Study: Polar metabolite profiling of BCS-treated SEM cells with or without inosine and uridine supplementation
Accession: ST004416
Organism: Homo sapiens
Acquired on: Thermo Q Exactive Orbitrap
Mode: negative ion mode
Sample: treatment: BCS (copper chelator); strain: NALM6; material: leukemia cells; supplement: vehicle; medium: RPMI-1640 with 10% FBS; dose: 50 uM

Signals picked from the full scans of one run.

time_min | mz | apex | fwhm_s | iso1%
16.37 | 260.873 | 3.7e4 | 139 | -
16.37 | 398.956 | 3.1e4 | 62 | -
16.37 | 149.037 | 2.7e4 | 7 | -
16.39 | 80.965 | 6.0e5 | 8 | -
16.39 | 369.988 | 1.7e5 | 19 | 21
16.41 | 406.903 | 1.6e5 | 103 | 28
16.41 | 283.962 | 6.1e4 | 46 | -
16.41 | 484.879 | 3.3e4 | 77 | -
16.41 | 124.005 | 2.7e4 | 48 | -
16.43 | 89.024 | 5.5e5 | 10 | -
16.43 | 391.982 | 2.9e4 | 18 | -
16.43 | 217.977 | 2.8e4 | 47 | -
16.43 | 276.932 | 2.8e4 | 29 | -
16.43 | 155.011 | 2.6e4 | 48 | -
16.43 | 429.031 | 2.6e4 | 10 | -
16.47 | 128.037 | 1.1e6 | 23 | -
16.47 | 183.001 | 3.3e4 | 21 | -
16.49 | 401.960 | 9.6e5 | 18 | 15
16.49 | 425.971 | 5.8e5 | 22 | 19
16.49 | 168.837 | 4.6e4 | 78 | -
16.49 | 134.962 | 4.4e4 | 53 | -
16.51 | 158.977 | 3.1e5 | 18 | -
16.51 | 265.148 | 5.2e4 | 100 | -
16.51 | 388.892 | 2.7e4 | 37 | -
16.53 | 399.021 | 5.4e4 | 23 | -
16.53 | 408.899 | 3.5e4 | 17 | -
16.55 | 80.965 | 6.0e5 | 8 | -
16.55 | 175.018 | 5.1e4 | 11 | -
16.55 | 207.013 | 4.2e4 | 85 | -
16.55 | 277.057 | 3.0e4 | 52 | -
16.59 | 136.864 | 4.0e4 | 86 | -
16.59 | 336.869 | 3.7e4 | 106 | -
16.59 | 196.980 | 3.0e4 | 59 | -
16.61 | 442.963 | 6.8e4 | 85 | -
16.61 | 236.912 | 4.2e4 | 145 | -
16.61 | 329.925 | 3.1e4 | 27 | -
16.61 | 143.036 | 2.6e4 | 6 | -
16.63 | 138.021 | 5.3e5 | 27 | -
16.63 | 250.948 | 1.1e5 | 162 | -
16.63 | 414.845 | 3.7e4 | 61 | -
16.63 | 174.963 | 3.3e4 | 36 | -
16.63 | 513.165 | 2.8e4 | 7 | -
16.65 | 129.021 | 1.3e6 | 19 | -
16.65 | 128.037 | 1.1e6 | 42 | -
16.65 | 197.978 | 3.6e4 | 106 | -
16.67 | 328.925 | 1.6e5 | 135 | -
16.67 | 151.995 | 3.9e4 | 58 | -
16.67 | 357.010 | 3.8e4 | 18 | -
16.69 | 80.965 | 5.7e5 | 23 | -
16.69 | 197.997 | 3.0e4 | 39 | -
16.73 | 175.018 | 5.2e4 | 21 | -
16.73 | 242.961 | 2.6e4 | 23 | -
16.75 | 208.935 | 1.9e5 | 75 | -
16.75 | 292.891 | 5.3e4 | 105 | -
16.75 | 235.954 | 3.4e4 | 44 | -
16.77 | 127.005 | 3.7e5 | 19 | -
16.77 | 392.863 | 4.1e4 | 86 | -
16.77 | 286.987 | 2.9e4 | 16 | -
16.79 | 124.989 | 2.7e4 | 52 | -
16.81 | 314.886 | 7.6e4 | 130 | -
16.83 | 134.866 | 8.0e4 | 127 | -
16.83 | 286.912 | 7.7e4 | 54 | -
16.85 | 132.869 | 1.5e5 | 91 | -
16.85 | 206.031 | 2.9e4 | 32 | -
16.87 | 129.021 | 1.2e6 | 23 | -
16.87 | 145.016 | 4.3e5 | 10 | -
16.87 | 210.932 | 7.8e4 | 65 | -
16.87 | 288.909 | 3.7e4 | 77 | -
16.89 | 127.005 | 3.7e5 | 5 | -
16.89 | 138.943 | 2.8e4 | 49 | -
16.91 | 89.024 | 5.3e5 | 16 | -
16.91 | 254.016 | 9.6e4 | 44 | -
16.91 | 310.902 | 5.8e4 | 57 | -
16.91 | 313.931 | 4.4e4 | 34 | -
16.91 | 175.019 | 4.3e4 | 32 | -
16.91 | 417.031 | 3.8e4 | 25 | -
16.93 | 436.828 | 2.9e4 | 21 | -
16.95 | 127.005 | 3.7e5 | 28 | -
16.95 | 228.994 | 1.5e5 | 73 | -
16.95 | 258.894 | 3.2e4 | 50 | -
16.97 | 222.983 | 2.6e4 | 16 | -
17.01 | 80.965 | 5.3e5 | 12 | -
17.04 | 226.997 | 3.9e5 | 73 | 7
17.04 | 112.989 | 1.6e5 | 8 | -
17.08 | 268.976 | 2.6e4 | 17 | -
17.12 | 129.021 | 1.1e6 | 5 | -
17.12 | 110.026 | 3.1e5 | 67 | -
17.14 | 354.879 | 5.5e4 | 61 | -
17.14 | 223.997 | 2.9e4 | 29 | -
17.16 | 289.029 | 2.6e4 | 12 | -
17.20 | 138.021 | 5.0e5 | 7 | -
17.20 | 112.989 | 1.6e5 | 6 | -
17.22 | 100.986 | 3.2e5 | 28 | -
17.28 | 197.997 | 2.9e4 | 7 | -
17.32 | 129.021 | 1.0e6 | 15 | -
17.32 | 394.944 | 2.8e4 | 9 | -
17.34 | 112.989 | 1.6e5 | 12 | -
